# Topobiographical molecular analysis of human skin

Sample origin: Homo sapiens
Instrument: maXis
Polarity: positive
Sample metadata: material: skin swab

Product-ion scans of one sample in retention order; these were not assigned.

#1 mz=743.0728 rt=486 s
strong (>30%): 173.1525 117.0903 231.1956 289.2349 269.7189 298.7382
medium (5-30%): 311.2888 347.2760 115.1097 385.8028 174.1534 233.1745 741.4933 330.7419 386.3040 299.2438 291.2165 426.3112

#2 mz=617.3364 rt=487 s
strong (>30%): 617.3282
medium (5-30%): 538.4621 497.3790 142.9377 539.4716 116.9833 513.3727 225.2123 141.1139 574.9005 399.3361 287.1355 494.4363 135.0748 275.1797 317.1557 319.1841 446.7651

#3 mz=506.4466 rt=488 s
strong (>30%): 489.4140 490.4146 239.1465
medium (5-30%): 177.1092 493.4066 133.0858 222.1351 143.1048 383.3388 97.0998 339.3253 491.2930 243.1537 113.0623 174.1381 491.4211 259.1640 266.1786

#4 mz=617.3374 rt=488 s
strong (>30%): 617.3289
medium (5-30%): 538.4661 142.9364 539.4693 497.3804 195.0611 498.3817 221.0773 105.0760
weak (<5%): 178.8831 193.1599 239.0818 241.1088 199.1267 262.3134 275.1965 311.1373 537.4242

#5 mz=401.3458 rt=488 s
strong (>30%): 401.3403
medium (5-30%): 291.2683 133.1020 383.3234 292.2719 197.1322 109.0994 111.1186 382.4081 95.0868 121.1015 189.1631 214.1716 255.1914 93.0715 106.0258 147.0777 215.2116

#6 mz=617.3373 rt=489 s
strong (>30%): 538.4659 539.4617 142.9365 498.3839 239.0929 365.1442 537.3797 572.3818 615.4541 361.2604 144.9300 529.2659 405.2900 465.3609 529.3619 241.0963 481.2647 539.5159

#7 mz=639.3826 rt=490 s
strong (>30%): 559.4174 560.4201
medium (5-30%): 515.3901 556.4689 199.2022 117.0865 516.3937
weak (<5%): 561.4269 371.2427 539.4483 621.4914 562.4200 111.0879 557.7544 326.2341 251.2586 637.3438 198.0338

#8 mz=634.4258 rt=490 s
strong (>30%): 554.4634 555.4620
medium (5-30%): 537.4309 559.4114 327.1936 538.4344 554.2478 556.4717 115.1114 228.1727 141.1128 327.7656 330.1600 226.9521 282.2860 413.2412 173.1514 133.0858

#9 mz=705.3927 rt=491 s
strong (>30%): 585.4321 365.1328 586.4394 703.4812
medium (5-30%): 239.0877 587.4349 601.4223 283.1094 366.1335 605.4579 221.0752 281.0991 626.5307 646.4025 436.2794 604.4373 689.4658 142.9408

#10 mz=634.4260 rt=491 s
strong (>30%): 554.4611 555.4636 537.4371 559.4158
medium (5-30%): 538.4367 556.4609 117.0886 631.4200 236.1425 142.1218 586.4559 266.1784 284.1732 578.9212 145.1095 180.1509 383.3336 619.4440

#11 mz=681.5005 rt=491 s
strong (>30%): 603.4426 365.1357 598.4850 337.1013
medium (5-30%): 604.4450 559.4224 681.4934 599.4944 366.1337 338.1051 679.4443 662.4414 177.1123 560.4167 133.0841 678.3271 356.7876 371.0782

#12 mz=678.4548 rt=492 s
strong (>30%): 598.4850 365.1327 599.4860 337.1041 603.4406
medium (5-30%): 581.4542 582.4917 673.4855 600.4903 338.1029 106.0748 199.1321 291.1957 583.4998 131.9712 396.9281 119.0957 367.1363

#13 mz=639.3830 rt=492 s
strong (>30%): 559.4166 560.4204
medium (5-30%): 637.4648 628.9573 133.0840 561.4184 257.2460 631.9190 556.4697 629.9647
weak (<5%): 369.7313 210.1154 629.4712 141.1091 265.1644 272.1933 296.2059 299.0974

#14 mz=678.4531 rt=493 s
strong (>30%): 598.4861
medium (5-30%): 603.4440 599.4915 365.1341 581.4570 600.4962 337.1040 582.4716 583.4909
weak (<5%): 657.1887 676.3267 133.0858 163.1090 366.1339 111.0796 299.2875 326.8090 343.3194

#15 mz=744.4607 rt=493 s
strong (>30%): 647.4683 648.4722
medium (5-30%): 173.1527 231.1922 649.4767 117.0889 214.1531 289.2372 347.2731 175.1339 629.4629 115.1107 233.1733 270.2149 429.2773 619.4301 227.1989 298.7384

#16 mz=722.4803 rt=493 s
strong (>30%): 642.5128 643.5168 626.5192
medium (5-30%): 647.4694 627.5184 625.4865 644.5223 719.5184 177.0952 151.1292 381.1014 581.4257 719.3961 377.8145 220.0596 337.0948 419.2485 111.1152

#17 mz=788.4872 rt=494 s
strong (>30%): 691.4952 692.5001
medium (5-30%): 693.4947 673.4855 705.4002 694.5084 687.5509 688.5425
weak (<5%): 227.1985 353.2140 691.4167 706.3974 709.4991 785.3508 109.1041 691.3707 128.9487 133.0861

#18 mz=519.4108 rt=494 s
strong (>30%): 510.8910 519.4046 511.3909
medium (5-30%): 513.3692 511.8926 269.7173 513.8703 173.1529 115.1100 177.0909 512.4020 214.1552 212.1744 251.1872 356.7727 117.0883 232.1980 378.2001

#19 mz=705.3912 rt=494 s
strong (>30%): 705.3821
medium (5-30%): 585.4332 365.1351 586.4434 239.0861 142.9386
weak (<5%): 601.4127 626.5242 283.1113 587.4400 603.4390 146.1003 287.1361 366.1381 625.4908 173.1515 605.4488 149.0152

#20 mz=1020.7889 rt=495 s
strong (>30%): 173.1526 1003.7496 231.1961 115.1127 289.2385 838.4579 882.4885 1004.7626 190.0938 405.3219 232.2004 449.3111 753.5778 115.0752 117.0908 117.1188 174.1564 204.8625

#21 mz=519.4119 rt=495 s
strong (>30%): 510.8907 511.3917 513.3687
medium (5-30%): 511.8973 173.1535 513.8695 272.1964 115.1100 269.7166 117.0896 231.1933 514.3680 512.3934 270.2196 298.7381 214.1538 301.2184 175.1316

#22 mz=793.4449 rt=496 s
strong (>30%): 793.4347
medium (5-30%): 673.4874 674.4879 692.4924 791.5883
weak (<5%): 629.4556 713.5524 790.5490 790.7167 675.4883 670.5366 693.4969 691.5067 694.4901 123.0398 221.0724 273.0304 283.1132

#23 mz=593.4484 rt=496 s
strong (>30%): 593.4414
medium (5-30%): 584.9246 585.4321 265.1594 425.2377 133.0856 591.4207 329.3081 97.0762 134.0785 141.1162 147.1210 181.1396 585.9238 216.1312 285.1762 508.8653 121.1002

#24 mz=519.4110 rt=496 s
strong (>30%): 510.8910 519.4040 511.3921 173.1530 513.3681
medium (5-30%): 115.1111 511.8933 513.8704 269.7167 298.7375 514.3716 272.1967 231.1938 243.1736 117.0906 301.2179 233.1708 512.3961

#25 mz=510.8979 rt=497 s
strong (>30%): 173.1520 510.8914 269.7187 231.1946 117.0884 298.7355
medium (5-30%): 233.1743 347.2777 289.2316 243.1749 241.1981 115.1103 214.1536 185.1340 301.2199 251.1768 232.1903 272.1928

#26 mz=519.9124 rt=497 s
strong (>30%): 510.8910 511.3920 513.3690 173.1523 519.9066
medium (5-30%): 115.1104 513.8694 511.8923 117.0901 231.1930 243.1750 269.7179 512.3931 272.1954 298.7402 233.1740 514.3715 175.1318

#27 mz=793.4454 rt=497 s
strong (>30%): 673.4854 791.5811 674.4890 227.2068 692.4931 365.1496 693.5026 338.1053 691.5029 217.1290 337.1107 287.1454 493.3483 173.1504 361.2593 468.3980 605.8288 161.1320

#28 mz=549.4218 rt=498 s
strong (>30%): 540.9005 541.4019 543.3741
medium (5-30%): 245.1428 541.9068 543.8853 511.3934 421.2255 378.2941 296.1939 540.3648 542.4080 133.0849 145.0976 546.3035 102.0673 107.9671 512.3878

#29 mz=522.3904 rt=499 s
strong (>30%): 522.3844 513.3669 173.1520 511.3921 519.9059 510.8906 519.4022
medium (5-30%): 115.1106 513.8699 511.8933 231.1943 214.1525 243.1745 272.1951 520.4071 514.3713 301.2168 270.2201

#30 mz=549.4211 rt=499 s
strong (>30%): 549.4149 541.3994 540.8987
medium (5-30%): 133.0865 245.1363 542.3987 541.8990 512.4022 511.3899 102.0653 521.3475 317.7047 333.2053 546.8496 537.5031 539.5100 543.3849 97.1017

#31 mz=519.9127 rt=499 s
strong (>30%): 510.8916 173.1526 511.3943 513.3665 513.8679 519.9077
medium (5-30%): 511.8936 115.1106 269.7179 175.1295 231.1934 243.1732 214.1505 514.3695 272.1949 233.1707 117.0900 298.7419

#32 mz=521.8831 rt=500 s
strong (>30%): 521.8811 510.8910 519.4026 511.3917 513.3673 519.9047
medium (5-30%): 173.1518 115.1105 513.8673 511.8925 298.7352 231.1946 243.1747 514.3746 512.3945 117.0900 233.1737 272.1989

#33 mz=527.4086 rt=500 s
strong (>30%): 524.3580 519.3918 524.8613 518.8897
medium (5-30%): 521.3637 525.3651 519.8931 525.8684 341.3394 392.7505 521.8732 493.3814 362.2462 117.0915 384.2256 257.1769 365.1429 385.3527

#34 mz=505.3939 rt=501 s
strong (>30%): 496.8766 505.3867 497.3768 499.8542 499.3501 497.8782
medium (5-30%): 133.0844 488.3565 125.1305 362.2183 370.7375 500.3568 498.3524 247.1193 385.3607 175.1285 265.1707 371.2125

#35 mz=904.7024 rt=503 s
strong (>30%): 904.6930
medium (5-30%): 902.6570 290.2313 321.9537 296.9319 823.5492 215.0482 236.9529 325.8538 167.1096 385.3645 844.5811 115.0539 159.1169 319.2234 887.6487 901.5687
weak (<5%): 888.6627

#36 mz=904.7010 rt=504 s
strong (>30%): 904.6917
medium (5-30%): 887.6735 259.1606 883.5707
weak (<5%): 133.0838 201.1122 173.1567 177.1164 179.1277 534.3042 655.4265 173.1201 221.1433 113.0580 234.1122 319.1167 447.2274 837.5118

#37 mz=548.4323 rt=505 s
strong (>30%): 548.4258 539.9120 540.4129
medium (5-30%): 542.3893 173.1521 540.9159 231.1960 269.7116 115.1117 243.1721 385.7938 233.1733 298.7377 543.3864 301.2145 117.0889 289.2384 542.8926

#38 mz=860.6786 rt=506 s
strong (>30%): 843.6367 272.1950 844.6546 173.1512 356.8929 177.1164 445.3417 858.6386 270.2163 386.3720 261.1424 344.2665 121.0652 246.0546 318.1833 366.1428 384.3269 463.2531

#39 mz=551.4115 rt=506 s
strong (>30%): 540.4133 539.9100 548.4244 548.9260 549.4255 540.9142 542.3933
medium (5-30%): 243.1757 542.8875 301.2160 270.2190 543.3855 233.1723 231.1954 289.2328 173.1498 269.7177 359.2592

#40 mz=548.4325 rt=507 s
strong (>30%): 548.4250 539.9125 540.4144
medium (5-30%): 173.1520 540.9156 542.3890 542.8939 115.1111 117.0895 241.2026 541.4143 298.7389 269.7199 175.1328 231.1937 233.1741 327.7580 174.1552

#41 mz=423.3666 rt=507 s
strong (>30%): 327.2658 219.1709
medium (5-30%): 133.0996 95.0843 175.1482 147.1154 314.2556 205.1596 339.2664 105.0670 217.1906 259.2060 313.2484 340.2681 337.2971 405.3981 107.0868 137.1319

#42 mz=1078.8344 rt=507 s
strong (>30%): 231.1957 349.2572 1062.7836 295.0028 1061.7799 115.1106 383.0614 439.8125 475.2993 347.2877 1076.7269 395.1835 524.3058 1076.4856 150.9730 116.1141 299.1388 391.1703

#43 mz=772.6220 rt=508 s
strong (>30%): 772.6140
medium (5-30%): 755.5842 233.1807 337.2312 342.3326 315.9106 756.5782 184.0707 355.3022 327.7593 241.1927 265.1652 270.2190 319.7563 701.4200 109.1021 341.3364 353.2029

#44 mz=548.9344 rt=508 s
strong (>30%): 539.9115 548.9275 540.4125 540.9147 542.3894 173.1522
medium (5-30%): 115.1106 542.8909 117.0903 269.7168 543.3911 231.1939 299.2403 327.7574 298.7383 174.1546 214.1523 233.1737

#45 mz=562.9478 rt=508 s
strong (>30%): 562.9451 561.3723 554.9300 553.9346 560.8886 559.8814
medium (5-30%): 173.1505 359.2576 559.3906 309.2043 554.4243 477.3451 117.0930 204.1488 283.7344 290.0856 492.8832 547.4728

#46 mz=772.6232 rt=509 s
strong (>30%): 755.5899 173.1559 385.3594 174.1594 117.0899 233.1690 341.3351 756.5854 309.1902 347.2757 115.1085 232.1935
medium (5-30%): 133.0835 265.1647 269.7257 153.0884 243.1751 207.1366

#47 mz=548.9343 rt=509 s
strong (>30%): 539.9112 548.9276 540.4139 173.1525 542.3912
medium (5-30%): 115.1108 540.9170 117.0904 269.7190 542.8925 298.7372 231.1954 233.1741 272.1954 541.4169 327.7605 289.2342 175.1318

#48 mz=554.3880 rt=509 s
strong (>30%): 551.4040 551.9050 550.9014 554.3825
medium (5-30%): 542.8925 542.3870 543.3920 552.4075 173.1540 214.1532 243.1746 543.8968 272.6982 115.1110 552.4899 272.1953
weak (<5%): 231.1945 301.2164

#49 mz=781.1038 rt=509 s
strong (>30%): 781.0949 777.5677 778.5638 779.5730
medium (5-30%): 231.1956 173.1502 117.0882 174.1575 291.2176 293.3079 255.1594 269.7252 97.1017 773.2318 777.7163 307.2182 445.3163 773.2871

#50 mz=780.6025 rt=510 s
strong (>30%): 780.5920
medium (5-30%): 117.0879 778.5734 231.1950 774.5634 509.4352 233.1802 173.1542 267.2369 429.2733 207.0967 445.3182 777.5540 135.1211 141.1116 176.1362 107.0497 778.6734

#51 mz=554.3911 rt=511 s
strong (>30%): 551.4054 550.9025 551.9078 554.3851
medium (5-30%): 543.3929 542.8948 552.4038 173.1529 214.1555 301.7153 301.2191 542.3885 243.1762 371.2386 543.8976 552.4860 185.1335 115.1112

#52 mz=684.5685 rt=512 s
strong (>30%): 684.5596 667.5353
medium (5-30%): 385.3570 668.5373 133.0889 309.1949 669.5510 651.4850
weak (<5%): 253.1376 353.2443 341.3394 117.0866 299.2422 184.2085 298.3177 367.2739 111.0755 321.2195

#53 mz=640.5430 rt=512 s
strong (>30%): 640.5380 623.5037 624.5128
medium (5-30%): 177.1087 385.1970 341.3356 371.2293 625.5012 612.9211 159.1396 301.7166 329.3085 141.1637 325.2123 614.3642 133.0862 175.1355 294.1431

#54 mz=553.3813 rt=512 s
strong (>30%): 550.9020 551.4059 553.3818
medium (5-30%): 542.3874 542.8929 214.1557 115.1116 173.1521 243.1765 272.1954 231.1927 272.6963
weak (<5%): 543.3936 301.2171 175.1299 330.2351 330.7388 549.9210

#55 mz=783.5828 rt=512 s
strong (>30%): 780.5940 781.0984 783.5765 781.5964
medium (5-30%): 173.1528 115.1097 117.0882 231.1975 233.1689 175.1330 773.0692
weak (<5%): 174.1446 780.8810 232.1817 270.2160 480.8595 116.1151 186.1348

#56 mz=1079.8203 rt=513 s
strong (>30%): 1079.8224
medium (5-30%): 231.1920 115.1100 809.3082 523.3732 323.1358 486.9913 825.7593 1049.2056 1062.8591 175.1351 290.9771 542.3913 701.4313 938.6683 1063.7649 1076.8555 174.1583

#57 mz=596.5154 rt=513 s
strong (>30%): 596.5068 579.4853
medium (5-30%): 327.1986 580.4833 133.0851 177.1097 328.2068 183.2168 221.1305 341.3386 386.3646 141.1306 205.1417 240.1559 242.9275 103.0519 159.1170 267.1852

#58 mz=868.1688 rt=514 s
strong (>30%): 868.1578 173.1539
medium (5-30%): 117.0901 115.1109 233.1744 291.2110 231.1951 115.0773 255.1723 258.1663 371.2354 801.2793 174.1518 289.2375 474.8660 813.4305 866.2702 337.0926

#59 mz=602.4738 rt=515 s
strong (>30%): 602.4667 265.9645 175.1087
medium (5-30%): 193.1200 436.3670 217.1086 527.4517 600.4568 141.1163 280.8984 461.7012 157.1045 123.0928 151.1074 476.7742 365.1284

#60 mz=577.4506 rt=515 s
strong (>30%): 577.4449 568.9310
medium (5-30%): 569.4299 569.9280 173.1516 407.3058 321.2549 357.2762 498.3496 175.1330 175.1613 387.2872 233.1734 298.7385 328.2615 574.8627 177.1245 184.8917

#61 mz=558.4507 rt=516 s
strong (>30%): 556.4625 175.1324 417.2240 289.1790 336.8445 534.8837 538.4532 301.2711 498.3053 542.3864

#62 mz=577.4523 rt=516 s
strong (>30%): 577.4468 568.9312
medium (5-30%): 569.4333 117.0879 173.1532 269.7158 115.1097 569.9348 174.1544 571.4093 570.4362 330.2469 231.1951 272.2000 356.7790 298.7358
weak (<5%): 572.4195 273.1881

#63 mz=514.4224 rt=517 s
strong (>30%): 514.4158
medium (5-30%): 177.0910 105.0311 155.1370 285.0252 377.1971 216.0786 373.6871 477.8555 273.1881 181.0888 208.9059 378.2035 397.9468 499.2197 511.3848

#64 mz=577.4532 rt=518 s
strong (>30%): 577.4461 568.9321 569.4353
medium (5-30%): 569.9363 173.1521 115.1104 571.4089 571.9129 175.1322 269.7195 231.1933 117.0898
weak (<5%): 233.1744 299.2386 291.2076 357.7859 298.7399 232.1811

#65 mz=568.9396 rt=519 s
strong (>30%): 173.1525 269.7191 233.1723 231.1940 241.1974 243.1754 175.1302 117.0872 405.3163 115.1106
medium (5-30%): 327.7523 214.1531 270.2155 357.2778 289.2365 174.1542 330.2379 203.1635

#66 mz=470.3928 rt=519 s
strong (>30%): 470.3884
medium (5-30%): 362.2272 96.0447 427.1832 288.8915 407.2293 133.0950 286.8170 404.8217 450.2050

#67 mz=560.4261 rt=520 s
strong (>30%): 173.1519 175.1324 117.0901 291.2169 233.1732
medium (5-30%): 231.1937 523.3807 407.3032 115.1103 174.1535 289.2321 465.3357 425.3070 365.1445 367.2699 292.2256 551.3969 388.6970

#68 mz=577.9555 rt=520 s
strong (>30%): 577.9482 568.9340 569.4348 173.1524
medium (5-30%): 569.9370 571.4099 115.1110 117.0902 269.7190 571.9111 298.7384 231.1940 327.7591 233.1727 175.1321 572.4119 570.4358 301.2177

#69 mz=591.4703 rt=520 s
strong (>30%): 588.9166 588.4127 589.4178 582.9408 174.1539 117.0887 583.4731 298.7401 173.1532 568.9290
medium (5-30%): 258.1567 463.3987 569.4185 310.3101 443.7112 569.9547 141.1069 348.2807

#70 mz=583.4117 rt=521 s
strong (>30%): 580.4264 579.9250 580.9269 583.4057
medium (5-30%): 581.4283 571.9105 571.4117 173.1518 572.4137 214.1520 301.2195 231.1945
weak (<5%): 255.1597 115.1110 174.1564 117.0899 116.1145 185.1332

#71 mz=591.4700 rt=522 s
strong (>30%): 591.4634
medium (5-30%): 588.8972 227.2009 588.4193 583.4469 589.8831 582.9472 365.1347 579.8917 579.4040 173.1516 589.3972 587.9120 583.9526
weak (<5%): 496.8820 588.3807 115.1124 580.9113

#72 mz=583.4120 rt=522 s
strong (>30%): 579.9241 580.4276 580.9288 583.4043
medium (5-30%): 581.4312 173.1527 571.4102 115.1102 571.9130 572.4171 231.1940 272.1949 233.1731 214.1566 243.1745 301.7174 369.2589 311.2196

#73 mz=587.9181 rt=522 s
strong (>30%): 587.9151 581.0995
medium (5-30%): 115.1113 579.8953 579.3965 582.4109 173.1529 289.2299 580.7572 583.4550 313.2345 580.4330 247.0414 582.9500 584.4176 286.2083 327.7626 388.2780

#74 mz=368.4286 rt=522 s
strong (>30%): 368.4252 366.1374
medium (5-30%): 227.1292 141.1093 366.1752 263.1353 360.2364
